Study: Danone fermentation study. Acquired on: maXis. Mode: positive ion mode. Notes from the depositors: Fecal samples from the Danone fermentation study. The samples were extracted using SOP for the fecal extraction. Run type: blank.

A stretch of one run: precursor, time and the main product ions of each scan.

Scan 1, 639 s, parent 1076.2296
Ion m/z   Int.
1076.230  100
226.948   30
430.911   14
770.863   10
362.925   9
634.876   7
158.962   6
838.852   6
87.045    6
1074.246  6
1053.757  5
1052.705  5
1073.738  5
294.941   5
498.914   5
1054.238  5
359.936   5
987.335   5
1074.723  4
732.982   4
1047.747  4
337.099   3
683.976   3
702.851   3
703.858   3
566.909   3
1052.209  3
1053.207  3
1074.443  3
607.053   3
243.937   3
314.922   3
401.945   3
990.842   3
327.952   3
1047.694  3

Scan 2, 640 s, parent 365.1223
Ion m/z   Int.
90.976    100
226.952   91
158.963   57
363.249   10
228.954   4

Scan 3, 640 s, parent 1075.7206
Ion m/z   Int.
1075.727  100
226.952   61
362.927   26
1073.245  11
566.883   10
158.966   10
1073.746  10
430.921   9
770.853   8
906.872   8
1053.238  7
838.851   6
227.958   6
1074.110  6
294.938   6
540.867   6
702.857   6
634.878   5
972.701   5
1030.707  5
530.987   5
1053.739  5
282.972   5
404.914   5
498.907   5
853.735   5
1008.824  5
265.959   4
582.990   4
1052.713  4
158.874   4
218.922   4
970.297   4
1039.681  4
1072.379  4
259.865   4

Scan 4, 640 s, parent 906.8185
Ion m/z   Int.
226.948   100
158.963   46
430.911   43
362.924   32
702.855   25
903.119   21
902.607   21
498.900   19
566.886   19
634.882   17
872.568   16
770.853   15
245.104   12
838.828   11
904.584   11
265.959   10
905.144   9
227.951   8
416.953   8
903.627   8
242.278   7
294.930   7
363.934   7
132.985   7
337.111   7
394.768   6
561.533   6
881.393   6
906.814   6
500.092   6
216.919   6
359.210   6
703.875   6
856.574   6
898.412   6
901.801   6

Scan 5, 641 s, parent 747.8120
Ion m/z   Int.
725.153   100
725.487   94
725.833   69
226.949   55
724.812   49
745.167   42
744.502   41
472.920   24
726.159   20
693.346   19
437.189   18
158.965   17
243.942   16
270.963   14
362.931   13
677.365   13
726.846   12
341.020   12
290.023   11
607.395   11
162.994   10
430.910   10
443.044   10
744.144   10
520.374   10
710.154   10
745.840   10
487.325   9
744.199   9
215.035   9
406.948   9
678.487   9
147.003   9
338.942   9
707.057   9
744.824   9

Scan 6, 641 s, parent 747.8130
Ion m/z   Int.
725.146   100
725.482   97
724.813   60
226.950   55
744.170   40
744.833   30
726.168   26
745.507   23
725.827   17
744.488   17
472.905   15
243.939   13
725.779   13
725.363   13
726.284   11
659.414   10
158.962   10
745.172   10
189.047   9
515.894   9
540.888   9
441.272   9
444.956   9
709.822   9
720.790   9
197.987   9
273.103   9
331.133   9
380.256   9
699.464   9
727.167   9
741.970   9
107.967   9
184.887   9
362.947   9
726.497   9

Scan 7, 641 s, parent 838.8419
Ion m/z   Int.
226.950   100
430.912   36
158.962   33
566.888   27
362.924   23
702.859   18
294.940   9
634.880   9
837.079   9
835.570   9
770.841   7
836.086   7
498.896   6
298.976   5
337.094   5
130.066   5
836.898   4
704.289   4
798.202   4
809.358   4

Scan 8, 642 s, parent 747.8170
Ion m/z   Int.
725.154   100
724.816   70
725.496   60
226.951   46
725.832   41
158.964   28
430.914   20
336.925   18
726.147   14
744.506   13
744.847   12
726.523   11
337.286   10
726.482   10
90.974    9
655.477   9
745.173   9
226.921   9
694.175   9
175.964   8
341.251   8
612.127   8
726.436   8
321.868   8
243.955   7
710.385   7
200.122   7
691.726   7
709.376   7
744.633   7
379.239   7
437.242   7
727.178   7
132.986   6
404.937   6
474.923   6

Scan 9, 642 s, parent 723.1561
Ion m/z   Int.
685.437   100
686.444   49
226.950   26
447.901   24
721.510   20
243.944   14
448.971   9
229.146   9
720.123   9
721.441   9
430.915   8
313.196   8
331.247   8
709.630   8
720.293   8
175.954   8

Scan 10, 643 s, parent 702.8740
Ion m/z   Int.
226.951   100
430.916   43
158.964   31
362.927   16
498.901   13
90.978    10
699.469   9
699.969   9
294.937   8
365.136   7
566.899   7
567.884   6
700.810   5
432.912   4

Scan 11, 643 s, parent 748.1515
Ion m/z   Int.
725.492   100
725.157   80
724.825   74
725.827   63
726.172   46
226.952   35
744.839   33
158.961   24
744.493   17
726.840   17
725.396   14
706.127   12
430.903   11
745.172   11
726.504   10
243.946   10
134.998   10
744.170   10
745.498   9
746.523   9
615.691   9
340.961   9
711.969   9
200.964   8
362.918   8
492.327   8
499.910   8
709.372   8
746.013   8
745.458   8
284.937   7
710.391   7
745.011   7
709.416   7
725.052   7
741.471   7

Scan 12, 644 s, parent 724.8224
Ion m/z   Int.
724.820   100
685.439   46
686.444   23
723.168   7
226.951   6
706.481   6
687.462   6
87.043    5
721.493   4
362.930   3
706.148   3
658.562   2
241.106   2
90.982    2
720.545   2
691.518   2
430.911   2
663.490   2
420.886   2

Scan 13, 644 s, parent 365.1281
Ion m/z   Int.
226.950   100
90.977    79
158.963   60
363.238   10
159.966   6
162.996   6
227.953   6
298.970   5
183.781   4

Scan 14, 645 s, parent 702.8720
Ion m/z   Int.
226.952   100
430.916   87
498.900   33
158.966   29
362.927   28
566.882   16
699.480   15
227.956   14
699.982   12
634.881   10
90.978    8
365.141   7
698.952   7
431.922   5
700.500   5
697.207   4
432.924   4
294.936   4

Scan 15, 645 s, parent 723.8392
Ion m/z   Int.
685.438   100
686.437   32
721.510   14
226.951   12
177.011   6
257.164   6
313.206   6
362.939   5
720.459   5
687.434   5
617.982   5
200.956   4
704.480   4
662.479   4
684.697   4
315.207   4
685.338   4

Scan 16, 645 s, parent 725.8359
Ion m/z   Int.
725.832   100
685.440   41
686.443   15
723.514   4
158.967   3
723.846   3
362.926   3
723.159   3
226.953   3
687.443   3
705.474   3
430.911   2
216.920   2
707.140   2
621.439   2
706.142   2
724.235   2

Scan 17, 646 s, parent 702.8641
Ion m/z   Int.
226.952   100
430.914   54
158.964   42
362.930   16
498.903   16
699.963   9
294.935   7
365.140   7
699.475   6
699.459   6
265.959   5
90.977    4
669.932   4

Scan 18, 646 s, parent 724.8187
Ion m/z   Int.
724.817   100
685.437   50
686.442   16
687.450   6
710.142   6
226.951   4
352.902   3
721.511   3
722.499   3
705.820   3
706.140   3
721.434   3
255.155   3
706.505   3
87.045    3
705.475   3
719.710   3
714.989   2

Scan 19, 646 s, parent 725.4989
Ion m/z   Int.
725.495   100
685.436   33
686.444   18
723.494   7
226.951   6
723.170   5
687.440   4
706.147   3
723.843   3
704.463   2
487.330   2
677.444   2
720.244   2
705.811   2
723.623   2
357.190   2
706.484   2
709.807   2

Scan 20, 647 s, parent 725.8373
Ion m/z   Int.
725.835   100
685.438   31
686.439   9
226.950   5
723.504   4
687.447   4
706.159   3
87.045    3
420.886   3
362.929   3
724.092   2
724.192   2
430.918   2
228.820   2
706.484   2
685.363   2
186.121   1
320.854   1
723.804   1

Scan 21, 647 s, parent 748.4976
Ion m/z   Int.
725.497   100
725.835   68
726.163   37
725.136   30
745.515   26
748.496   24
158.964   23
226.952   21
362.930   19
90.975    18
745.171   17
726.498   17
726.834   16
744.846   15
709.400   12
746.542   10
744.907   10
724.819   9
268.961   8
746.160   8
133.100   8
349.259   8
364.995   8
745.849   8
725.934   7
726.041   7
726.388   7
447.910   7
612.980   7
706.815   7
551.381   7
712.468   7
540.895   7
596.396   7
77.054    6
582.392   6

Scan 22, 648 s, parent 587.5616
Ion m/z   Int.
226.951   100
242.285   41
352.888   39
585.548   37
90.975    36
294.947   34
362.924   34
554.368   33
215.151   32
216.919   30
315.962   29
314.935   26
345.141   26
172.031   25
218.926   24
449.104   23
150.019   21
310.307   21
404.988   20
454.891   19
511.932   19
271.056   18
543.354   18
227.955   18
383.173   18
401.936   18
432.982   18
542.956   18
227.167   17
234.220   17
553.354   17
198.956   16
231.107   16
521.872   16
244.941   15
383.945   15

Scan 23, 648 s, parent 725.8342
Ion m/z   Int.
725.834   100
685.437   35
686.440   13
226.949   6
718.512   2
687.438   2
277.193   2
691.842   2
175.138   2
724.078   2
648.790   1
723.834   1
705.467   1

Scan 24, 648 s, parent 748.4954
Ion m/z   Int.
725.833   100
725.501   67
726.167   42
226.951   35
745.178   31
725.136   28
726.487   23
724.820   23
135.003   19
745.511   19
447.898   18
744.510   18
158.963   15
362.926   12
738.205   11
298.973   11
430.912   10
744.839   10
697.093   9
706.807   9
726.238   9
709.380   9
727.188   9
736.828   9
710.388   9
163.001   9
437.193   8
711.388   8
726.384   8
743.515   8
131.037   8
431.924   8
333.242   7
660.334   7
729.841   7
745.009   7

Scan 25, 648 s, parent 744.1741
Ion m/z   Int.
724.815   100
725.153   93
744.170   91
226.950   84
725.502   74
725.822   59
265.963   38
741.493   30
726.161   28
362.928   24
741.868   22
740.509   21
540.906   19
726.508   19
726.857   19
135.001   16
158.955   16
337.106   15
469.904   15
720.830   15
83.062    14
608.887   14
430.920   14
329.203   13
467.784   13
175.034   12
369.200   12
726.099   12
241.965   12
720.471   12
472.904   11
252.988   11
726.276   11

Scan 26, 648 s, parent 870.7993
Ion m/z   Int.
226.950   100
430.914   26
566.898   24
498.909   22
158.966   22
362.924   21
559.519   14
868.570   13
294.935   7
634.908   7
851.281   7
858.266   7
634.855   6
785.512   6
867.856   6
285.078   6
326.945   6
416.969   6
855.295   6
867.558   6
702.869   6
849.603   5
337.116   5
216.745   5
333.252   5
560.516   5
730.156   5
835.573   5
852.964   5
270.178   5
677.545   5
816.957   5
866.944   5
867.125   5
499.924   5
197.110   4

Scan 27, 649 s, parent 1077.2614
Ion m/z   Int.
1077.250  100
226.951   73
1075.725  71
430.915   26
362.923   22
702.857   21
770.860   19
1074.280  16
498.892   14
269.002   14
1075.625  13
294.934   10
158.961   10
270.971   8
737.045   8
344.225   8
403.039   7
634.873   7
1068.104  7
636.898   6
874.395   6
230.974   6
378.892   6
739.011   6
1024.216  6
978.294   6
1073.754  6
243.945   6
442.933   6
500.942   6
646.932   6
854.819   6
860.146   6
177.014   6
364.706   6
451.261   6

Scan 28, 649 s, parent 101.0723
Ion m/z   Int.
101.069   100
82.937    3

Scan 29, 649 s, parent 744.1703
Ion m/z   Int.
725.840   100
226.950   67
725.495   63
724.817   44
742.504   41
158.963   35
726.169   34
430.910   29
725.143   25
365.135   18
736.161   17
362.923   16
740.487   16
272.971   14
721.304   13
723.496   13
205.057   12
472.934   12
740.777   12
464.849   12
521.047   11
740.820   11
741.881   11
742.129   11
427.175   11
427.256   11
726.888   11
162.007   10
540.873   10
720.663   10
462.903   10
327.224   10
336.930   10
726.401   10
198.957   9
473.352   9

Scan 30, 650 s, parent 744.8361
Ion m/z   Int.
744.830   100
226.951   66
725.825   57
725.494   54
726.166   50
725.156   23
726.489   23
158.962   21
430.910   21
472.905   16
200.955   15
724.841   14
741.487   12
743.105   12
713.367   11
362.922   11
365.155   11
336.930   10
720.448   10
338.127   10
722.628   10
337.095   10
742.507   9
381.268   9
608.977   9
115.088   9
333.956   9
366.143   9
265.961   9
674.149   8
739.504   8
742.831   8
248.126   8
547.070   8

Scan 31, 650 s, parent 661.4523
Ion m/z   Int.
661.445   100
226.949   52
362.925   48
659.453   25
90.977    24
158.960   24
206.138   23
159.136   21
319.013   21
509.395   21
309.088   20
184.880   19
254.943   19
387.046   19
120.985   18
186.995   18
200.118   18
456.827   18
571.420   18
456.929   17
658.430   17
352.898   16
402.944   16
129.980   16
321.114   16
355.065   16
618.993   16
149.051   15
459.988   15
460.928   15
483.346   15
522.900   15
551.330   15
258.887   14
592.008   14

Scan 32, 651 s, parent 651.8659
Ion m/z   Int.
337.105   100
226.952   41
338.106   39
649.437   21
158.965   15
243.938   11
649.397   11
629.101   10
447.905   9
339.107   9
515.902   9
648.444   8
648.775   7
430.921   7
107.966   6
90.977    6
381.045   5
362.843   5
618.917   5
629.420   5
140.039   5
163.000   5
311.304   5
628.408   5
139.074   5
365.137   5
515.178   5
172.134   4
648.064   4
209.959   4
245.951   4
379.916   4

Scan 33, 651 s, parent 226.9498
Ion m/z   Int.
90.976    100
158.962   38

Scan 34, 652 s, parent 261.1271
Ion m/z   Int.
261.130   100
189.087   7
206.114   2
107.962   2
132.057   2
90.977    2
259.106   2
245.146   2
108.987   2
164.105   2
243.882   1
259.279   1
162.051   1

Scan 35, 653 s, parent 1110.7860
Ion m/z   Int.
226.950   100
430.914   50
362.925   25
158.962   14
634.874   13
566.881   13
498.904   13
337.105   12
294.942   10
838.836   9
1076.765  8
106.964   8
198.067   8
462.996   7
635.859   7
1046.283  7
966.676   7
770.878   7
1077.750  7
1106.722  6
906.817   6
953.666   6
974.817   6
558.929   6
319.041   5
189.031   5
374.043   5
685.302   5
1011.818  5
502.946   5
1110.774  5
995.251   5
1106.233  5
1107.721  5
476.987   5
1041.263  5

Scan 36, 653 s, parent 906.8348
Ion m/z   Int.
226.950   100
362.926   40
430.917   31
634.879   28
158.964   24
903.133   17
770.853   16
566.886   11
902.612   10
294.937   10
498.904   8
702.872   8
635.870   7
903.602   7
589.549   5
873.087   5
362.976   5
227.952   5
245.099   4
891.388   4
864.595   4
634.787   4

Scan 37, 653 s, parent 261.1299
Ion m/z   Int.
261.129   100
117.070   3
147.077   3
90.973    1
206.118   1
123.039   1
107.045   1
259.276   1
190.094   1
141.102   1

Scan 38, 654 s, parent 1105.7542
Ion m/z   Int.
226.951   100
430.914   48
1105.746  40
362.928   21
770.847   19
498.910   17
158.962   16
566.897   15
838.840   15
634.877   12
702.868   12
294.939   11
1076.210  11
227.960   9
997.686   9
162.012   8
974.805   8
268.966   8
337.103   8
135.000   7
200.948   7
354.888   7
217.085   7
430.979   7
203.128   6
216.098   6
132.986   6
336.947   6
515.906   6
970.897   6
270.977   6
383.847   6
761.883   6
829.398   6
1102.861  6
83.079    6

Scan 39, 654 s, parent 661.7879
Ion m/z   Int.
226.950   100
661.778   50
362.929   36
158.962   29
184.887   27
90.977    19
320.856   18
81.030    14
235.160   14
459.013   14
659.280   14
457.034   13
656.935   13
102.073   13
200.952   13
651.401   13
210.995   12
164.060   12
247.838   12
625.892   12
659.491   11
293.204   11
524.796   11
597.833   11
191.029   10
322.967   10
393.816   10
223.056   10
252.967   10
422.872   10
86.001    9
552.330   9
617.953   9

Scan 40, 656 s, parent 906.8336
Ion m/z   Int.
226.952   100
158.964   40
362.927   32
702.858   20
770.845   17
430.917   16
902.615   16
566.883   16
634.874   14
903.122   12
498.903   11
227.955   10
90.976    10
294.939   7
431.917   7
872.595   6
903.628   6
228.953   6
771.861   5
298.968   5
292.959   5
363.938   4
873.409   4
838.907   4
158.942   4
838.854   4
